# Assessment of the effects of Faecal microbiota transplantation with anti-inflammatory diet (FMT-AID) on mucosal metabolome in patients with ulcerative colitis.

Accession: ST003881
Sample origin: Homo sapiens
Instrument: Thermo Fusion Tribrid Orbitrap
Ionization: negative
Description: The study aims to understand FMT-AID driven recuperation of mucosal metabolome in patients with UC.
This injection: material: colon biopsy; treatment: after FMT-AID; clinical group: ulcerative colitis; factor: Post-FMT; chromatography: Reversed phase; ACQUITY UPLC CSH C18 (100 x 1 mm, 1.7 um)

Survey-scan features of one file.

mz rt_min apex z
126.905 1.35 1.6e4 -
156.967 1.35 1.2e4 -
274.887 1.37 2.6e4 -
188.866 1.37 1.7e4 -
318.997 1.37 1.0e4 -
259.030 1.37 1.0e4 -
161.914 1.37 9.2e3 -
290.088 1.37 9.0e3 -
286.843 1.37 8.6e3 -
216.899 1.40 4.1e4 -
336.888 1.40 2.9e4 -
453.100 1.40 2.3e4 -
314.897 1.40 2.0e4 -
435.090 1.40 2.0e4 -
434.864 1.40 1.2e4 -
460.998 1.40 1.1e4 -
341.794 1.40 1.1e4 -
314.710 1.40 1.1e4 -
316.854 1.40 9.3e3 -
194.901 1.40 8.5e3 -
377.084 1.40 8.4e3 -
231.863 1.43 2.7e4 -
439.016 1.43 1.7e4 -
398.998 1.43 1.4e4 -
282.963 1.43 1.1e4 -
279.048 1.43 1.0e4 -
295.736 1.43 8.1e3 -
341.031 1.46 6.0e4 -
216.919 1.46 4.5e4 -
96.971 1.46 2.4e4 -
179.842 1.46 1.4e4 -
502.031 1.46 1.3e4 -
524.013 1.46 1.2e4 -
283.835 1.46 1.1e4 -
195.820 1.46 8.0e3 -
443.108 1.46 7.4e3 -
403.904 1.46 6.8e3 -
333.094 1.49 7.6e4 -
164.957 1.49 5.5e4 -
426.036 1.49 4.7e4 -
306.058 1.49 4.5e4 -
208.983 1.49 4.4e4 -
203.104 1.49 3.7e4 -
360.998 1.49 3.6e4 -
325.045 1.49 2.2e4 -
503.092 1.49 2.1e4 -
239.913 1.49 1.4e4 -
215.067 1.49 1.2e4 -
88.012 1.49 1.2e4 -
181.947 1.49 1.2e4 -
367.927 1.49 1.1e4 -
270.954 1.49 1.1e4 -
280.036 1.49 1.1e4 -
279.030 1.49 1.0e4 -
406.049 1.49 8.7e3 -
404.044 1.52 4.5e4 -
233.947 1.52 2.4e4 -
364.036 1.52 1.8e4 -
241.892 1.52 1.5e4 -
226.928 1.52 1.4e4 -
613.141 1.52 1.3e4 -
245.007 1.52 1.1e4 -
257.007 1.52 9.0e3 -
96.972 1.52 8.8e3 -
152.986 1.52 8.8e3 -
405.901 1.52 8.8e3 -
430.942 1.52 8.3e3 -
157.012 1.55 4.8e4 -
218.982 1.55 2.8e4 -
89.026 1.55 2.6e4 -
406.002 1.55 1.8e4 -
295.094 1.55 1.7e4 -
323.048 1.55 1.7e4 -
307.075 1.55 1.3e4 -
306.087 1.55 1.2e4 -
259.031 1.55 1.2e4 -
281.114 1.55 1.1e4 -
204.989 1.55 1.0e4 -
233.008 1.55 9.5e3 -
347.911 1.55 8.9e3 -
166.018 1.58 1.8e4 -
224.827 1.58 1.7e4 -
199.811 1.58 1.6e4 -
300.026 1.58 1.6e4 -
327.010 1.58 1.5e4 -
341.005 1.58 8.9e3 -
150.023 1.61 1.0e4 -
144.967 1.61 9.5e3 -
286.971 1.61 8.9e3 -
229.083 1.61 8.0e3 -
140.012 1.61 7.9e3 -
243.099 1.61 5.7e3 -
164.839 1.64 2.2e4 -
230.115 1.64 2.1e4 -
222.830 1.64 2.0e4 -
181.918 1.64 9.7e3 -
256.997 1.64 8.9e3 -
196.062 1.64 8.7e3 -
180.067 1.67 5.2e4 -
238.025 1.67 4.0e4 -
248.054 1.67 2.8e4 -
138.933 1.67 2.4e4 -
342.906 1.67 2.1e4 -
340.908 1.67 2.1e4 -
358.008 1.67 1.9e4 -
197.815 1.67 1.5e4 -
346.056 1.67 1.5e4 -
240.023 1.67 1.3e4 -
445.676 1.67 1.3e4 -
264.989 1.67 1.2e4 -
314.961 1.67 1.1e4 -
170.941 1.67 1.1e4 -
215.104 1.67 7.2e3 -
235.850 1.67 7.0e3 -
187.109 1.70 7.3e4 -
168.944 1.70 2.6e4 -
224.980 1.70 2.5e4 -
211.831 1.70 1.7e4 -
266.947 1.70 1.7e4 -
195.818 1.70 1.5e4 -
133.051 1.70 1.5e4 -
346.126 1.70 1.4e4 -
188.908 1.70 1.3e4 -
295.984 1.70 1.3e4 -
146.962 1.70 1.2e4 -
185.057 1.70 1.1e4 -
217.083 1.70 1.0e4 -
201.871 1.70 9.8e3 -
140.930 1.70 8.3e3 -
199.812 1.70 7.7e3 -
226.977 1.70 7.6e3 -
156.991 1.70 6.9e3 -
131.035 1.73 9.0e4 -
197.803 1.73 4.9e4 -
195.806 1.73 4.1e4 -
199.799 1.73 2.3e4 -
189.871 1.73 1.8e4 -
219.863 1.73 1.6e4 -
390.029 1.73 1.2e4 -
386.018 1.73 1.2e4 -
213.873 1.73 8.8e3 -
236.858 1.73 7.6e3 -
155.011 1.76 6.5e4 -
197.812 1.76 3.4e4 -
162.842 1.76 3.3e4 -
96.922 1.76 2.9e4 -
144.870 1.76 2.6e4 -
316.707 1.76 1.5e4 -
170.871 1.76 1.4e4 -
165.844 1.76 1.4e4 -
297.733 1.76 1.1e4 -
224.883 1.76 1.1e4 -
128.881 1.76 9.6e3 -
258.146 1.76 9.6e3 -
180.860 1.76 9.2e3 -
178.879 1.76 9.2e3 -
314.710 1.76 8.7e3 -
148.864 1.76 8.7e3 -
168.949 1.76 6.4e3 -
156.896 1.79 9.0e4 -
288.923 1.79 8.2e4 -
164.839 1.79 3.2e4 -
256.094 1.79 3.1e4 -
174.887 1.79 2.9e4 -
179.842 1.79 2.7e4 -
150.887 1.79 2.5e4 -
146.867 1.79 2.5e4 -
152.884 1.79 2.5e4 -
135.028 1.79 1.7e4 -
135.034 1.79 1.6e4 -
166.835 1.79 1.2e4 -
248.979 1.79 1.2e4 -
231.135 1.79 1.2e4 -
135.049 1.79 1.2e4 -
221.825 1.79 1.2e4 -
234.957 1.79 1.0e4 -
254.981 1.79 1.0e4 -
536.069 1.79 1.0e4 -
223.822 1.79 9.1e3 -
312.919 1.79 9.0e3 -
244.131 1.79 8.8e3 -
170.944 1.79 8.6e3 -
161.842 1.79 8.4e3 -
315.885 1.79 8.4e3 -
172.868 1.79 8.3e3 -
243.791 1.79 7.4e3 -
194.987 1.79 7.1e3 -
180.876 1.79 5.9e3 -
286.925 1.82 7.5e4 -
136.028 1.82 4.1e4 -
250.949 1.82 3.5e4 -
177.845 1.82 3.4e4 -
279.908 1.82 3.1e4 -
252.946 1.82 2.9e4 -
290.920 1.82 2.6e4 -
192.990 1.82 2.6e4 -
92.025 1.82 2.4e4 -
197.840 1.82 2.3e4 -
90.994 1.82 2.3e4 -
195.843 1.82 1.9e4 -
